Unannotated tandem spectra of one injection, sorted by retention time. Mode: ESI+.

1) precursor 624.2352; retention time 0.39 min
(477.988,41)
(540.006,103)
(622.029,999)

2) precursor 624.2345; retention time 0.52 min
(477.989,44)
(540.005,108)
(622.029,999)

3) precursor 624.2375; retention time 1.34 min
(477.990,42)
(540.005,108)
(622.029,999)

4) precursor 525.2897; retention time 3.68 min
(365.005,48)
(383.020,55)
(525.289,999)

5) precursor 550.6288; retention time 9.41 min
(550.629,999)

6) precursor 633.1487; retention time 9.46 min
(301.062,29)
(357.069,40)
(633.150,999)

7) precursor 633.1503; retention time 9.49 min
(223.064,23)
(225.044,14)
(226.042,12)
(227.044,6)
(283.049,6)
(285.011,8)
(286.013,9)
(287.009,10)
(299.064,24)
(300.061,11)
(301.061,14)
(302.056,7)
(355.068,18)
(356.065,23)
(357.068,53)
(358.065,5)
(361.029,9)
(373.100,9)
(633.149,999)

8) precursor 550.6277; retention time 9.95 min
(282.284,45)
(296.258,21)
(550.630,999)

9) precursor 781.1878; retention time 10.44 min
(299.053,11)
(355.074,11)
(357.071,9)
(361.027,9)
(371.098,11)
(372.107,12)
(781.186,999)

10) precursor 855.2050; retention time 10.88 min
(295.889,20)
(355.066,18)
(357.068,35)
(855.208,999)

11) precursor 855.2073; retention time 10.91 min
(295.897,13)
(299.062,21)
(300.060,9)
(355.072,40)
(356.083,16)
(357.065,23)
(359.034,13)
(360.030,9)
(361.026,13)
(371.109,9)
(372.101,11)
(855.206,999)

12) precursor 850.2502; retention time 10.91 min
(223.067,326)
(281.048,279)
(285.007,338)
(299.060,435)
(355.067,999)
(356.071,470)
(359.033,426)
(371.100,457)
(372.100,250)
(431.086,276)

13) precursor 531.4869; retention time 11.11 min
(531.385,44)
(531.488,999)

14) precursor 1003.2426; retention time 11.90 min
(355.074,71)
(356.072,58)
(359.033,49)
(371.096,49)
(1003.243,999)

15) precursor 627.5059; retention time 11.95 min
(195.966,64)
(260.957,49)
(368.950,120)
(559.519,999)
(560.520,337)
(561.528,72)

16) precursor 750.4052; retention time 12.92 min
(173.990,62)
(195.971,50)
(237.982,54)
(295.893,44)
(317.875,55)
(541.933,57)
(709.378,999)
(710.381,483)
(711.327,57)
(711.380,504)
(712.374,105)
(747.579,46)

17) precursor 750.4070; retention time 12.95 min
(317.876,61)
(709.380,999)
(710.383,533)
(711.380,577)
(712.382,187)

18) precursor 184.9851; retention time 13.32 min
(55.938,177)
(56.944,241)
(57.937,111)
(71.930,184)
(72.938,356)
(84.960,109)
(88.934,96)
(90.949,178)
(97.969,325)
(107.950,84)
(112.956,178)
(113.964,999)
(114.958,167)
(115.963,82)
(116.972,776)
(118.943,557)
(118.968,153)
(126.967,155)
(128.940,122)
(130.966,341)
(131.972,359)
(132.969,85)
(136.953,286)
(141.959,204)
(148.962,793)
(150.957,268)
(158.954,84)
(159.966,107)

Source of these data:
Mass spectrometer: maXis
This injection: method: C18 reverse phase, positive ESI, maXis Impact; run type: blank
Project: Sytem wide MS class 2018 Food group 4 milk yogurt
